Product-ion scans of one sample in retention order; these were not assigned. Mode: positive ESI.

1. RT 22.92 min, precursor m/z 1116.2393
341.652 4
536.442 4
728.992 4
825.560 6
826.361 9
831.018 6
864.594 6
890.964 19
904.947 21
979.029 48
992.604 15
993.214 100
1009.076 22
1027.917 19
1055.830 5
1058.520 7
1067.128 89
1078.405 4
1081.222 35
1083.109 30
1098.404 18
1099.079 76

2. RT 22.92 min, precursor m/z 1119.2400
414.936 5
521.193 10
893.906 7
907.211 12
908.184 30
957.042 14
982.074 27
995.340 42
996.188 100
998.554 6
1011.008 7
1012.509 14
1034.222 8
1070.227 89
1076.939 14
1078.043 9
1078.883 7
1083.165 17
1084.017 66
1086.032 41
1101.509 23
1102.201 86

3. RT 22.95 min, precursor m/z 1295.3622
281.068 11
285.121 6
340.959 27
342.104 7
354.962 33
356.046 14
356.960 6
370.930 10
429.087 28
430.189 25
431.140 24
503.103 28
504.188 10
505.351 16
519.294 5
1023.177 7
1099.109 6
1192.194 6
1238.602 6
1259.715 10
1260.459 48
1261.203 100

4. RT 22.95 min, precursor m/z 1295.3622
295.179 4
324.169 4
341.093 8
342.136 8
355.155 25
356.056 6
371.096 5
372.112 6
415.322 5
429.291 23
430.083 9
444.959 5
503.221 6
504.310 4
799.170 4
1196.966 5
1204.994 4
1206.892 3
1233.485 4
1235.646 7
1241.152 5
1260.104 100

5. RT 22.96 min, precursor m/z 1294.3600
281.038 14
325.039 11
341.001 20
355.056 44
371.073 13
429.199 50
445.124 14
503.133 27
576.903 6
1072.018 8
1102.056 7
1190.000 7
1200.701 7
1204.598 6
1205.697 9
1209.613 7
1236.513 6
1243.197 8
1257.546 16
1258.295 21
1259.190 100
1276.073 9

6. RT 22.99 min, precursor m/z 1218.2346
431.035 6
560.106 18
573.227 59
593.209 100
594.988 18
649.517 42
739.268 16
839.915 15
907.629 10
912.525 9
966.848 9
1041.850 5
1056.216 20
1057.070 38
1101.263 6
1129.276 28
1131.031 68
1135.019 4
1159.635 7
1161.425 14
1183.438 11
1186.469 9

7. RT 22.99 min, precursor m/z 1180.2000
444.411 11
469.420 12
510.376 13
844.926 25
955.190 20
968.077 12
993.363 8
1003.952 10
1017.113 18
1033.781 9
1041.974 18
1043.147 33
1060.963 16
1064.163 14
1089.952 23
1131.397 31
1145.220 43
1146.181 15
1146.960 10
1163.125 100
1163.787 27
1164.599 15

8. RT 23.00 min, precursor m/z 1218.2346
355.026 10
466.384 46
572.989 26
870.789 67
934.720 35
953.545 32
982.166 34
1056.222 16
1102.995 49
1130.492 100
1132.834 17
1136.818 31
1158.223 49
1160.663 47
1182.390 21
1200.881 48

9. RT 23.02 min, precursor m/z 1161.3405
280.916 6
296.029 5
341.061 13
355.269 33
356.085 13
357.079 5
429.135 18
430.070 7
431.158 15
479.257 8
503.069 7
504.203 6
505.086 8
576.965 7
831.364 5
1074.013 8
1110.558 6
1111.567 11
1113.123 100
1126.103 6
1127.188 21
1144.006 5

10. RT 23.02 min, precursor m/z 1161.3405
281.050 22
341.107 10
355.190 39
356.121 11
371.343 6
429.126 56
430.212 17
445.200 6
503.081 10
504.177 22
505.356 5
550.983 9
578.189 6
650.086 10
671.132 7
985.157 5
1110.856 23
1111.692 15
1112.356 100
1125.694 6
1126.373 51
1143.815 7

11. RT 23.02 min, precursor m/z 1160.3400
266.996 6
268.824 5
281.070 11
299.025 8
325.090 6
340.965 26
355.080 59
371.026 8
429.052 65
445.123 7
503.137 31
576.007 5
577.217 6
651.226 11
739.762 4
1071.918 8
1084.785 3
1095.260 5
1110.387 45
1111.247 100
1125.324 25
1141.918 8

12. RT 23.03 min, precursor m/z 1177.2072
492.409 12
509.146 22
801.565 16
890.595 10
1011.394 100
1041.091 27
1070.861 25
1089.642 47
1090.334 21
1092.520 35
1119.355 14
1129.194 77
1140.365 23
1143.462 17
1144.774 61
1151.542 57
1160.039 47
1161.040 51

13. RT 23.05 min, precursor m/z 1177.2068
372.903 8
430.326 13
757.690 21
877.972 17
955.736 21
1014.102 12
1040.203 28
1054.196 18
1066.543 12
1069.364 8
1070.517 55
1071.436 15
1087.542 18
1091.645 100
1092.720 9
1117.751 12
1118.777 22
1128.272 14
1142.057 23
1143.441 16
1160.018 60
1168.358 37

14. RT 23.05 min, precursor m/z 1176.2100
429.333 3
431.068 3
445.339 4
811.628 3
878.116 4
965.227 7
1031.777 7
1038.145 7
1053.100 9
1069.085 13
1087.035 6
1088.049 10
1090.661 100
1091.698 66
1092.304 2
1115.885 5
1116.711 3
1118.645 7
1120.862 7
1140.323 7
1141.285 3
1158.913 26

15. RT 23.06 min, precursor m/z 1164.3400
266.868 7
269.093 5
282.083 5
342.024 8
357.037 7
358.142 6
359.296 13
371.926 10
428.987 10
430.411 24
431.248 23
507.177 14
580.195 7
683.169 8
728.262 7
1076.182 6
1086.974 7
1104.839 10
1105.823 5
1113.701 20
1115.232 100
1129.257 19

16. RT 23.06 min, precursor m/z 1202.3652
359.186 49
558.385 40
615.648 15
938.024 55
979.447 36
1066.201 46
1084.856 37
1089.714 27
1109.464 52
1115.269 100
1126.397 80
1142.871 57
1144.064 43
1145.623 18
1160.786 38
1168.022 41
1180.392 66
1185.009 53
1187.114 47

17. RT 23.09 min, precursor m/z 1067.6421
153.057 1
205.946 1
365.902 1
443.413 1
485.559 1
787.331 14
843.394 73
877.573 1
899.457 95
955.519 100
1011.581 16

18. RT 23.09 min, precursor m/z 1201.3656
311.354 14
427.262 28
572.313 31
689.494 9
818.365 11
866.815 28
915.044 25
966.165 35
980.042 11
1039.284 14
1040.341 25
1090.028 8
1114.154 60
1142.603 100
1143.731 15
1152.838 21
1155.362 14
1171.791 16
1184.062 13

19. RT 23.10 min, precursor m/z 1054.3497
265.725 4
281.136 3
341.099 5
355.104 3
440.454 6
461.951 3
490.191 4
670.174 5
742.961 5
758.167 13
804.230 4
831.172 4
832.153 25
891.608 12
892.253 9
965.117 8
966.195 100
994.906 8
1010.852 11
1017.900 11
1035.915 5
1036.916 5

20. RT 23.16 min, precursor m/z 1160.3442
354.968 100
429.285 48
430.174 27
637.452 43
655.350 53
793.517 27
810.785 66
816.021 34
822.061 43
999.029 28
1073.112 93
1076.909 45
1084.617 76
1092.792 78
1098.520 52
1103.092 26
1105.958 56
1110.780 55
1112.359 48
1125.610 61
1126.595 33
1128.099 33

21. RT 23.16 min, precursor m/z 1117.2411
356.098 8
861.415 12
907.005 16
920.126 14
921.340 19
981.003 15
995.114 52
1009.498 12
1010.562 24
1011.331 100
1029.056 8
1030.235 12
1068.284 17
1069.345 50
1074.888 9
1077.844 8
1082.669 44
1083.372 94
1085.258 20
1090.617 10
1100.265 31
1101.284 89

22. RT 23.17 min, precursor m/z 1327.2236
743.165 4
809.940 4
939.031 5
1013.134 4
1026.130 3
1100.318 8
1101.483 19
1114.291 9
1115.271 15
1189.081 86
1202.439 5
1203.263 23
1204.370 12
1205.257 27
1219.416 5
1221.274 31
1276.558 26
1277.228 100
1277.887 3
1279.282 4
1292.611 25
1293.340 75

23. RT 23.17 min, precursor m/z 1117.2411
832.176 5
891.189 7
905.296 6
906.187 12
980.121 20
994.211 40
996.024 5
1009.102 15
1010.089 100
1029.075 7
1031.606 6
1040.506 7
1058.826 9
1066.995 9
1068.234 29
1074.963 12
1075.774 9
1080.675 14
1082.108 75
1084.218 9
1099.895 64
1100.744 10

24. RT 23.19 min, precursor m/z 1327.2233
776.738 5
923.866 4
952.206 5
1099.247 8
1100.097 18
1113.156 11
1114.137 8
1157.137 6
1187.047 11
1188.140 67
1202.226 18
1203.988 34
1207.328 6
1219.536 7
1220.219 33
1262.046 7
1269.005 5
1273.872 5
1275.217 19
1276.221 100
1291.180 12
1292.153 86

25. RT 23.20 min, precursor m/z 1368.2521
810.741 58
835.070 38
835.840 58
977.779 16
987.312 52
1056.857 22
1091.352 51
1160.969 15
1166.650 29
1171.847 52
1251.969 18
1253.801 31
1278.857 36
1280.453 65
1283.960 15
1284.994 44
1290.573 19
1311.360 100
1323.211 65
1333.128 47
1350.729 73
1351.890 21

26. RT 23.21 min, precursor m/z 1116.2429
905.282 24
919.128 16
953.906 11
978.415 11
979.315 14
993.086 55
1009.078 100
1026.621 7
1027.992 27
1056.895 8
1057.821 7
1058.889 29
1067.057 37
1074.877 12
1076.006 10
1076.853 11
1080.593 21
1081.253 44
1083.231 19
1097.693 21
1098.581 14
1099.194 29

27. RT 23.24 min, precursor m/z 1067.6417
731.266 1
787.331 15
843.393 77
899.456 93
955.518 100
1011.581 20
1067.633 2

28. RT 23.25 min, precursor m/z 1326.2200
384.944 5
965.232 5
1025.080 13
1099.059 17
1113.203 27
1129.357 6
1168.464 6
1187.068 90
1199.790 9
1201.108 32
1203.083 38
1219.233 20
1237.947 8
1261.045 9
1266.943 6
1268.288 7
1275.162 100
1286.577 6
1290.302 24
1291.174 79
1296.188 5
1307.817 8

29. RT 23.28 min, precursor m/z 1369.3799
283.161 5
329.094 3
341.979 7
343.017 3
355.064 13
356.046 13
357.024 9
371.200 3
372.104 3
429.082 17
430.225 16
431.330 7
445.373 4
447.194 6
503.069 10
506.193 5
577.083 5
1235.737 3
1318.819 4
1320.244 6
1334.447 21
1336.226 100

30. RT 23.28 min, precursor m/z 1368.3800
281.095 11
293.157 2
297.069 2
325.064 6
341.030 16
355.095 58
359.228 3
371.091 10
415.230 3
429.139 76
445.173 13
503.162 43
519.146 4
577.144 4
651.188 2
665.093 3
1314.811 2
1316.255 6
1317.320 10
1331.505 15
1332.567 44
1333.397 100

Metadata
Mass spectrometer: LTQ Velos ETD
Study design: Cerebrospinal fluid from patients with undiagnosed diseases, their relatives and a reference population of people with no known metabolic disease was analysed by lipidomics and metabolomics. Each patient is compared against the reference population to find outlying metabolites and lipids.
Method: LC-MS/MS lipidomics, positive mode
Run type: pooled QC
Data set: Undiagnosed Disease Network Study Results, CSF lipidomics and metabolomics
